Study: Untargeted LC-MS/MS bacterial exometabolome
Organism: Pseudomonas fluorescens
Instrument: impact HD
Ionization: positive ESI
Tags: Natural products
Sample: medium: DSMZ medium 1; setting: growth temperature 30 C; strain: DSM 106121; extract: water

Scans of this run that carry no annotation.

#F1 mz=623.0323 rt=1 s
mz = [289.925,331.940,351.947,353.942,393.960,413.968,415.963,455.980,457.975,475.987,477.983,540.003,541.006,558.015,623.032]
relInt = [5.0,8.4,5.9,4.9,16.3,11.9,14.6,16.1,5.4,18.6,32.0,89.9,10.0,30.9,100.0]

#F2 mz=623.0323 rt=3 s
mz = [289.924,331.939,351.947,353.942,393.960,413.968,415.964,455.981,457.977,475.988,477.983,540.003,541.007,558.014,623.032]
relInt = [3.9,8.6,6.7,4.6,15.9,10.1,11.3,13.9,4.7,17.2,30.3,83.9,9.1,29.0,100.0]

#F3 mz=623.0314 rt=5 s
mz = [269.916,289.926,331.939,351.946,353.942,393.960,413.967,415.964,455.979,457.976,475.987,477.983,540.003,541.005,558.013,623.032]
relInt = [4.0,4.4,8.9,6.0,4.4,15.1,12.2,11.6,17.1,5.1,20.4,37.7,89.7,9.4,34.7,100.0]

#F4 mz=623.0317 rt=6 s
mz = [289.924,331.940,351.947,353.942,393.960,413.969,415.963,455.980,457.978,475.987,477.983,540.003,541.007,558.015,559.017,623.033]
relInt = [4.7,7.5,6.0,3.8,17.2,10.7,10.9,13.3,4.9,16.6,31.2,83.5,8.5,27.6,4.8,100.0]

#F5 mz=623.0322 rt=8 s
mz = [269.916,289.926,331.939,351.948,353.941,393.961,413.967,415.964,455.981,457.976,475.988,477.983,540.002,541.003,558.014,559.018,623.032]
relInt = [4.0,5.0,10.3,7.4,4.2,17.5,11.6,12.2,16.3,5.5,22.2,36.1,90.0,9.3,29.8,3.7,100.0]

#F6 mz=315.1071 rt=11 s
mz = [98.930,104.990,116.945,134.958,149.025,150.027,176.960,194.974,250.956,256.943,274.957,292.970]
relInt = [10.8,47.1,5.0,7.3,100.0,8.4,3.0,7.7,3.1,3.9,6.6,14.8]

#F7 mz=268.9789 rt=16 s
mz = [95.019,104.949,110.029,111.035,114.047,140.034,156.041,165.033,183.082,186.881,186.967,193.996,195.052,211.084]
relInt = [4.0,100.0,15.8,5.6,4.8,14.0,8.0,3.3,6.9,3.7,11.0,6.1,3.5,13.6]

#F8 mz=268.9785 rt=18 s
mz = [92.999,98.015,104.949,110.029,111.031,113.029,140.032,141.028,148.050,152.033,153.031,156.043,164.051,165.070,173.061,176.053,183.080,186.967,193.995,210.060,210.098,211.081,212.087,253.109]
relInt = [4.1,5.7,55.3,27.3,4.4,3.0,13.4,23.2,4.8,3.0,3.1,11.9,4.3,24.5,4.1,5.1,10.2,3.0,3.4,3.6,6.7,100.0,6.7,3.2]

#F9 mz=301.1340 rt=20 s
mz = [70.013,72.028,83.996,84.032,86.013,101.016,110.027,118.046,127.048,128.031,128.051,129.064,130.011,139.050,141.067,147.041,147.079,150.026,155.048,156.049,167.051,169.065,175.087,189.058,203.076,226.095,244.108,244.144]
relInt = [49.5,3.3,4.2,6.2,12.3,4.0,5.1,6.5,100.0,3.7,6.5,10.0,4.1,5.2,14.5,4.6,4.2,3.9,58.5,4.6,3.1,9.8,4.2,32.7,3.1,4.8,11.9,7.0]

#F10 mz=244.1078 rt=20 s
mz = [70.013,83.996,84.033,86.013,102.012,110.029,112.009,114.017,116.030,127.048,129.061,139.016,139.051,140.033,141.029,155.048,157.063,167.048,169.065,170.039,185.063,187.078,197.065,198.069,209.067,225.063,225.098,227.081]
relInt = [100.0,36.6,31.7,31.3,5.5,8.5,10.4,5.9,26.2,52.8,7.3,5.9,11.2,8.1,35.6,30.2,13.2,6.4,6.3,10.1,31.8,48.0,52.8,5.5,7.8,7.7,12.9,5.5]

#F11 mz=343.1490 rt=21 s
mz = [70.013,83.996,84.033,86.012,98.016,110.029,112.045,115.045,125.031,126.016,127.048,128.050,129.063,130.012,147.041,148.043,155.048,158.058,173.061,181.067,189.058,195.049,209.066,227.079,244.107,245.094,286.127,341.168]
relInt = [63.2,6.5,4.9,8.7,8.9,6.6,5.7,5.0,5.2,6.6,100.0,5.8,7.4,29.5,58.1,5.9,39.8,4.5,5.1,11.0,36.4,11.4,12.0,16.4,99.7,18.0,9.0,11.7]

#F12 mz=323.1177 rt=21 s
mz = [70.014,83.997,84.032,86.012,86.048,102.011,110.028,112.046,113.029,127.048,129.064,140.032,141.031,150.022,155.048,156.043,159.044,169.068,181.065,189.056,190.061,193.995,195.047,220.082,225.064,266.092,267.102,323.117]
relInt = [9.9,8.6,17.2,11.8,6.9,9.4,42.5,6.8,6.8,34.8,22.9,10.2,6.2,7.5,7.4,13.5,6.2,6.7,8.0,9.7,8.2,6.0,19.0,22.1,10.1,51.4,6.1,100.0]

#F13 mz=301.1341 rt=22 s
mz = [70.013,72.030,83.996,84.032,86.013,86.049,118.046,127.048,128.031,128.051,129.063,130.012,139.050,141.066,147.042,155.048,156.047,169.066,189.058,190.061,203.076,244.108]
relInt = [46.8,3.9,4.7,5.9,38.9,8.3,3.4,77.7,4.1,6.6,10.8,4.4,3.1,12.7,4.0,46.0,4.1,8.9,100.0,8.0,3.4,10.6]

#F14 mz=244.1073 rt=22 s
mz = [67.998,70.013,72.030,83.996,84.033,86.012,86.049,102.012,110.029,112.010,115.044,116.029,127.047,129.063,130.048,132.025,139.051,141.030,166.068,169.067,181.066,185.064,187.081,197.064,197.098,198.067,225.063,227.081]
relInt = [7.5,66.1,6.5,65.6,21.8,61.9,9.3,5.6,14.4,6.1,6.9,26.1,21.5,14.3,10.7,6.6,7.3,37.2,6.7,6.6,7.4,6.8,26.9,100.0,5.7,11.1,24.9,6.5]

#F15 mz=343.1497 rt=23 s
mz = [70.013,83.996,84.032,86.013,86.048,98.015,110.029,125.030,126.016,127.048,129.064,130.012,147.041,148.042,153.032,155.048,169.102,181.068,187.079,189.058,195.048,209.065,212.077,227.079,244.108,245.092,246.097,341.168]
relInt = [52.4,6.8,7.7,5.5,4.8,7.0,5.0,5.4,5.8,38.4,8.2,31.4,61.4,5.4,6.3,16.1,7.4,7.1,8.3,18.6,28.8,8.0,5.5,16.5,100.0,34.3,5.5,7.3]

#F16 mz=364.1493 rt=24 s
mz = [70.013,72.029,83.996,110.029,129.064,142.050,152.023,156.043,157.045,181.067,182.071,183.083,187.080,191.053,209.066,235.095,253.109,318.141,364.150]
relInt = [25.7,3.5,12.0,63.9,4.5,3.1,6.8,100.0,5.0,83.7,6.6,3.4,6.4,10.5,21.3,6.7,7.1,3.0,29.5]

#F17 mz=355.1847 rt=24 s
mz = [70.013,83.996,84.033,86.013,110.029,127.047,129.064,130.011,130.048,136.038,137.042,138.054,143.045,147.041,147.077,155.048,156.045,171.045,181.067,182.069,183.083,183.119,187.079,193.069,209.066,244.107,244.143,355.185]
relInt = [34.4,20.2,33.1,6.6,10.7,18.9,34.4,7.5,39.1,68.0,8.1,5.0,11.2,6.8,41.5,17.1,5.3,7.7,100.0,9.8,44.8,8.3,29.1,13.6,32.7,7.9,17.7,77.3]

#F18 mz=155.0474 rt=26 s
mz = [67.998,70.013,71.019,72.887,78.973,82.016,83.011,83.023,84.991,90.900,92.999,98.016,99.047,100.899,109.034,109.992,110.018,127.048,128.049,130.924,132.921,135.026,136.045,150.936,153.034,155.048]
relInt = [2.7,58.7,3.3,4.4,1.9,36.9,2.1,3.2,12.0,4.0,2.6,7.4,12.4,2.0,3.0,2.0,3.3,41.4,4.3,2.0,2.9,2.0,1.8,5.9,2.1,100.0]

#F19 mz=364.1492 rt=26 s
mz = [70.013,72.029,83.996,86.049,102.010,110.029,129.064,136.040,152.024,155.047,156.043,157.045,163.055,176.050,181.067,182.072,183.082,187.076,191.053,201.095,209.066,221.079,235.096,253.105,281.131,364.149]
relInt = [18.2,3.2,12.6,7.7,6.4,67.6,7.1,4.9,3.8,3.3,100.0,5.8,4.3,4.3,67.5,8.2,9.2,3.6,7.8,3.7,17.9,5.2,6.8,4.8,3.1,28.0]

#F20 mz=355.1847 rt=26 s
mz = [70.013,72.029,83.996,84.032,86.013,86.049,110.029,127.049,129.064,130.011,130.048,136.039,137.041,138.054,143.045,147.042,147.077,155.048,155.084,181.067,182.069,183.083,183.119,187.079,193.069,209.066,244.143,355.186]
relInt = [29.5,10.0,22.2,38.5,9.1,6.2,13.3,12.5,36.9,13.2,54.7,100.0,10.7,7.9,8.7,12.6,39.1,16.5,8.9,65.8,6.4,73.7,16.8,16.3,15.5,23.0,11.1,43.5]

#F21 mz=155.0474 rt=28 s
mz = [67.998,70.013,72.886,78.971,80.996,82.017,83.012,83.023,84.991,90.901,98.016,99.048,100.899,108.913,109.034,110.029,127.049,128.052,130.026,132.921,150.935,153.031,155.048]
relInt = [4.4,58.0,13.5,4.8,3.4,62.4,7.3,8.5,11.7,13.4,6.6,4.5,4.1,5.5,7.5,14.2,37.6,3.9,4.4,3.8,16.6,6.1,100.0]

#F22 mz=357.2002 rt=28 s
mz = [70.013,72.029,83.996,84.032,86.012,86.048,110.029,127.048,129.064,130.011,130.048,136.038,137.041,143.046,147.041,147.077,155.048,155.084,171.046,181.067,183.084,183.119,184.086,187.079,209.066,246.087,355.186,357.200]
relInt = [43.6,12.0,27.9,46.2,11.4,17.3,17.2,39.2,62.0,27.3,62.1,16.9,9.9,15.2,20.0,52.5,43.0,15.3,12.3,50.4,100.0,28.5,12.2,11.9,21.6,14.4,23.1,50.3]

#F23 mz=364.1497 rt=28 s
mz = [70.013,72.029,83.996,84.033,86.049,102.010,110.029,127.012,127.048,129.064,136.038,145.024,155.048,156.043,166.025,171.044,181.067,183.082,187.078,191.053,201.096,209.066,215.115,221.079,230.115,235.097,253.110,364.152]
relInt = [25.6,5.2,16.1,11.0,28.3,5.5,92.3,4.8,5.1,17.6,15.1,7.3,5.2,100.0,5.3,5.0,60.8,11.6,5.0,6.4,10.8,14.2,8.0,8.8,6.5,7.9,7.8,17.7]

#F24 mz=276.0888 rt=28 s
mz = [70.013,83.996,84.033,86.048,95.999,96.984,98.015,98.931,108.986,110.029,116.030,116.945,126.016,129.064,130.011,136.040,138.018,139.021,143.083,144.030,150.933,158.026,168.034]
relInt = [4.6,9.6,8.1,10.2,17.3,5.9,9.4,9.4,5.0,8.4,3.1,5.3,17.7,9.8,3.1,3.2,100.0,6.9,8.7,36.6,4.5,3.8,4.1]

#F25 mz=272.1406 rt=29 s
mz = [70.013,71.016,72.030,83.997,84.032,86.049,110.028,126.016,127.047,128.033,128.051,129.064,130.048,138.019,140.034,144.030,150.933,154.040,155.048,156.045,169.102,173.061,188.978,215.114,216.117,255.114]
relInt = [100.0,4.8,4.0,7.1,9.1,4.0,13.2,6.3,90.9,4.9,7.3,7.8,3.2,14.1,3.6,4.3,6.0,4.0,30.8,3.2,5.3,8.4,3.2,60.9,7.4,5.1]

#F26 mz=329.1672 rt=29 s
mz = [70.013,84.032,110.029,120.040,127.048,128.032,128.050,129.064,132.043,149.023,155.048,156.049,169.103,173.061,175.079,197.101,225.099,226.131,230.090,264.102,272.141]
relInt = [29.6,3.6,6.9,4.7,100.0,3.6,6.9,5.9,3.3,3.1,72.4,7.9,20.3,3.5,3.1,5.3,3.0,4.1,7.6,5.4,8.0]

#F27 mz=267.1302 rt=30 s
mz = [83.996,84.033,86.049,102.011,110.029,129.064,130.011,130.066,136.038,139.050,156.042,157.026,175.089,184.078,197.137,198.096,209.066,224.152,226.096,227.084,244.107]
relInt = [4.0,33.7,11.5,3.7,9.0,100.0,3.0,5.6,6.5,4.6,5.5,7.9,5.5,10.4,6.2,4.2,21.4,5.6,20.8,3.2,15.8]

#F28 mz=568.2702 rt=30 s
mz = [70.013,110.029,127.048,128.051,129.063,147.040,155.047,156.048,171.044,189.058,226.095,244.107,245.091,245.108,250.098,253.071,268.110,276.088,286.120,294.124,298.073,301.134,325.136,414.189,415.189,511.247,512.244,568.271]
relInt = [16.8,23.3,97.2,8.7,12.5,12.4,100.0,13.7,10.0,22.6,7.8,56.7,13.2,10.4,9.7,9.2,22.5,9.2,30.8,8.9,49.6,12.3,17.5,38.3,9.0,26.4,9.3,67.9]

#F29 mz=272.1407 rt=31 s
mz = [70.013,71.015,83.996,84.032,110.029,126.017,127.047,128.034,128.049,129.062,138.017,140.035,155.048,156.050,169.102,173.060,209.101,215.113,216.115,255.113]
relInt = [100.0,3.8,4.6,6.2,8.2,3.7,97.9,4.2,4.8,7.4,9.5,4.0,27.4,3.3,8.1,6.6,4.3,68.4,5.6,5.7]

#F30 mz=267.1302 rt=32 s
mz = [70.013,83.996,84.032,86.048,102.011,110.029,111.048,112.044,116.030,120.041,129.064,130.012,130.066,136.037,139.051,147.077,156.044,157.026,175.089,184.078,197.136,209.065,224.152,226.095,244.108]
relInt = [3.3,6.0,39.8,15.3,4.5,10.2,3.5,3.4,4.4,7.3,100.0,4.5,8.5,6.3,3.4,3.2,4.7,4.5,9.0,8.6,6.3,14.2,3.7,20.0,11.7]

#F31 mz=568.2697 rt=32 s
mz = [70.013,110.028,127.048,128.051,129.064,147.041,155.047,156.049,171.046,181.067,189.058,226.095,244.107,245.093,253.071,268.109,276.090,286.122,298.073,301.134,325.136,343.148,414.189,415.186,493.237,511.248,512.245,568.270]
relInt = [12.9,17.6,93.7,7.6,10.8,13.5,100.0,12.5,7.9,7.6,21.8,7.8,54.2,11.8,8.9,20.1,8.1,32.7,46.6,8.9,17.4,8.7,41.7,9.3,8.1,26.4,8.9,59.5]

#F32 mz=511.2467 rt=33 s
mz = [70.013,110.028,127.048,128.050,129.064,136.039,141.065,155.047,156.048,171.045,181.068,187.079,188.080,227.080,240.110,244.108,250.096,268.109,269.112,297.140,298.074,325.136,357.165,358.165,422.194,454.221,455.226,511.248]
relInt = [13.3,6.9,100.0,8.9,6.5,8.8,3.8,79.0,12.3,9.2,6.2,50.6,4.8,3.8,3.8,15.4,9.8,20.3,3.9,4.6,4.7,18.5,38.2,6.7,5.0,22.9,5.6,34.0]

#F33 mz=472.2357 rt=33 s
mz = [70.013,86.049,101.026,115.045,127.047,129.064,143.082,155.047,171.045,183.084,195.048,198.096,212.078,226.094,227.093,229.095,230.089,240.112,243.087,244.071,258.087,261.098,341.135,355.148,357.164,358.159,428.254,472.239]
relInt = [24.5,20.7,12.0,47.3,14.7,29.5,13.4,18.1,12.2,12.3,12.0,45.2,12.3,100.0,13.6,17.5,12.4,11.6,18.4,17.4,17.0,11.9,12.8,19.1,22.5,43.0,14.7,34.9]

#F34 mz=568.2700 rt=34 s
mz = [70.013,110.029,127.048,128.051,129.063,147.041,155.047,156.048,169.065,171.044,189.057,209.066,226.094,244.107,245.091,268.109,283.121,286.121,298.073,301.133,325.135,339.151,414.189,415.184,511.245,512.244,551.252,568.271]
relInt = [16.0,17.5,100.0,8.3,10.4,6.9,98.5,9.7,8.8,8.6,17.5,6.9,8.7,46.6,12.5,21.9,7.0,26.0,20.7,8.7,15.8,7.8,37.0,10.5,22.7,9.1,6.8,51.6]

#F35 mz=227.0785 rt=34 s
mz = [70.013,82.017,83.996,84.033,84.998,98.015,110.028,116.030,125.032,153.069,181.067,182.070,209.067]
relInt = [39.9,3.3,51.1,5.8,3.4,4.2,9.1,9.4,48.0,11.4,100.0,5.6,18.0]

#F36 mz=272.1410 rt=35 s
mz = [70.013,71.017,83.995,84.033,86.050,110.029,112.042,120.040,126.017,127.048,128.034,128.052,129.064,138.018,155.047,169.101,215.114,216.116,255.115]
relInt = [97.8,4.5,3.5,9.3,5.0,9.1,4.2,3.3,3.0,100.0,3.6,4.5,6.1,3.3,30.2,5.2,62.7,6.9,4.3]

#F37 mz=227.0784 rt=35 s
mz = [70.013,83.996,84.032,110.028,116.030,125.031,153.068,164.037,181.067,182.070,209.066]
relInt = [38.5,50.0,5.3,7.4,5.4,39.9,13.5,3.9,100.0,10.3,16.1]

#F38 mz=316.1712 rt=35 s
mz = [70.013,74.009,83.996,84.033,86.049,102.010,104.991,110.029,127.048,129.063,130.010,143.082,148.026,149.025,153.068,156.068,169.100,171.081,199.079,203.076,215.114,216.116,217.091]
relInt = [32.9,5.3,8.9,5.1,38.3,4.0,3.7,6.4,4.1,8.3,7.3,42.5,8.5,8.5,7.8,3.0,6.2,17.8,5.0,6.3,100.0,9.8,5.4]

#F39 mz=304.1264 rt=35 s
mz = [70.013,73.973,83.996,84.032,86.013,86.049,87.993,110.029,127.012,127.048,129.064,138.054,141.066,143.081,152.021,155.047,155.084,156.068,175.087,183.082,184.067,189.058,190.062,201.096,202.099,215.114,247.089,283.043]
relInt = [64.4,9.6,12.0,18.6,41.9,100.0,7.9,14.3,13.7,60.4,16.2,6.5,9.3,12.2,7.5,17.0,25.4,14.4,5.9,6.5,11.7,98.2,8.4,75.0,8.5,8.2,26.0,10.1]

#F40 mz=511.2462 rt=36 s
mz = [70.013,102.011,110.029,127.048,128.051,129.063,136.038,155.048,156.050,171.045,187.079,188.083,211.081,228.075,240.114,244.107,245.093,250.098,268.109,325.136,339.151,357.165,358.165,454.223,455.228,493.237,511.247]
relInt = [12.1,3.6,5.2,100.0,5.2,7.1,5.8,73.1,9.9,8.9,45.4,5.2,4.1,6.3,3.1,13.2,3.3,8.7,16.6,13.4,3.0,32.3,5.6,20.3,6.4,4.7,23.1]

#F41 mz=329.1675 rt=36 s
mz = [70.013,110.028,120.041,127.048,128.051,132.043,149.025,155.048,156.049,169.102,175.078,197.101,246.089,264.103,272.141,292.101,310.112]
relInt = [30.1,3.7,8.8,100.0,6.0,10.6,3.0,70.6,5.3,18.8,4.7,4.5,4.1,13.2,6.2,7.1,3.2]

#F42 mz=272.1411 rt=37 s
mz = [70.013,71.016,83.997,84.033,86.049,110.029,112.044,115.045,127.048,128.032,128.051,129.063,130.012,130.051,140.036,154.049,155.048,156.047,169.102,175.088,209.104,215.114,216.117]
relInt = [98.8,6.2,8.8,14.7,6.9,10.1,8.8,3.8,100.0,6.0,4.7,9.3,3.4,3.2,3.4,3.2,25.2,3.2,6.0,3.2,4.2,66.6,5.2]

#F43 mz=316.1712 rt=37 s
mz = [70.013,74.009,83.996,84.032,86.049,102.011,110.029,127.048,129.064,130.012,143.082,148.025,149.026,153.069,155.048,169.101,171.081,199.080,203.075,215.114,216.117,217.092]
relInt = [34.6,4.9,9.7,3.8,28.7,4.1,7.7,3.9,5.1,4.6,32.8,5.9,7.1,8.9,3.3,5.5,15.9,4.6,6.2,100.0,10.5,4.1]

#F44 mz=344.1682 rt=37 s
mz = [70.013,72.029,83.996,86.049,102.011,110.028,116.030,118.046,127.048,129.064,133.023,155.048,173.098,181.067,183.083,199.080,200.083,201.097,209.066,213.062,215.113,227.079,229.094,230.090,231.094,245.091,247.106,283.042]
relInt = [97.4,8.9,35.3,17.3,26.0,12.2,13.3,21.3,25.9,12.2,8.8,14.2,10.0,52.9,55.3,100.0,10.4,9.3,21.5,10.7,32.3,31.1,64.1,43.7,8.4,30.6,8.6,9.7]

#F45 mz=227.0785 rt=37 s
mz = [70.013,83.997,125.032,153.068,181.067,182.071,209.065]
relInt = [27.0,27.6,37.6,7.0,100.0,5.5,10.5]

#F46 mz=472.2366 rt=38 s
mz = [70.013,83.996,86.049,115.045,118.046,129.064,155.047,171.045,189.059,195.048,198.096,201.096,212.077,213.062,226.095,227.083,229.095,230.091,243.086,244.073,247.107,258.090,341.130,355.149,357.165,358.160,428.253,472.237]
relInt = [43.3,16.1,34.4,57.5,15.4,24.0,15.5,15.1,14.0,13.7,64.2,15.5,17.7,14.2,100.0,19.0,21.5,14.5,18.6,15.8,17.7,18.8,14.8,24.9,32.6,44.8,28.6,33.8]

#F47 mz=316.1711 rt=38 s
mz = [70.013,74.009,83.996,84.033,86.048,110.029,129.063,130.011,143.082,148.025,149.025,153.068,156.067,169.102,171.082,199.081,201.096,203.076,215.114,216.118,217.092]
relInt = [34.2,7.1,6.1,4.8,25.2,5.9,5.4,4.4,25.7,5.5,4.8,8.2,3.1,5.7,18.0,7.0,3.1,5.3,100.0,11.2,3.4]

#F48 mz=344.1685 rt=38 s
mz = [70.013,72.030,83.996,84.032,86.048,102.011,110.028,116.029,118.046,127.047,129.063,133.022,155.047,181.067,183.082,199.080,200.082,201.096,209.067,213.061,215.113,227.079,229.094,230.090,231.092,245.091,247.108,344.169]
relInt = [100.0,7.7,26.5,10.2,12.5,25.8,8.7,12.0,20.8,14.7,14.9,8.6,15.8,37.7,45.7,97.8,7.0,9.2,18.0,14.0,29.0,37.7,50.9,35.1,7.9,15.9,7.3,7.7]

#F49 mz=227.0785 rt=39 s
mz = [70.013,83.996,116.030,125.032,126.036,153.032,153.069,181.067,182.070,209.066]
relInt = [21.3,31.5,3.5,38.1,3.2,3.3,9.6,100.0,6.9,13.6]

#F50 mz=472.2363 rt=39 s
mz = [70.013,86.048,115.045,118.045,129.063,155.048,183.083,189.059,198.096,201.096,212.078,213.061,226.094,227.095,229.095,230.092,240.076,241.061,243.085,244.071,247.108,258.087,261.099,355.149,357.165,358.161,428.254,472.236]
relInt = [30.2,24.3,50.6,15.9,15.5,13.6,15.3,18.5,55.6,15.9,11.0,14.4,100.0,13.7,20.9,15.9,11.1,15.2,15.2,13.0,18.8,14.8,10.5,21.3,28.4,28.1,25.8,33.6]

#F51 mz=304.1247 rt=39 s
mz = [70.013,83.996,84.032,86.012,86.049,87.991,102.010,110.029,127.010,127.048,129.064,130.025,130.049,132.064,141.067,143.081,145.025,147.078,155.048,155.083,156.068,183.085,184.069,189.059,201.096,202.101,247.088,283.041]
relInt = [81.1,11.6,21.4,9.2,100.0,20.1,8.4,27.5,21.8,77.1,31.4,7.3,14.6,10.5,14.4,8.2,7.0,8.2,22.1,20.1,18.5,16.6,8.7,21.1,87.6,7.2,31.2,9.7]
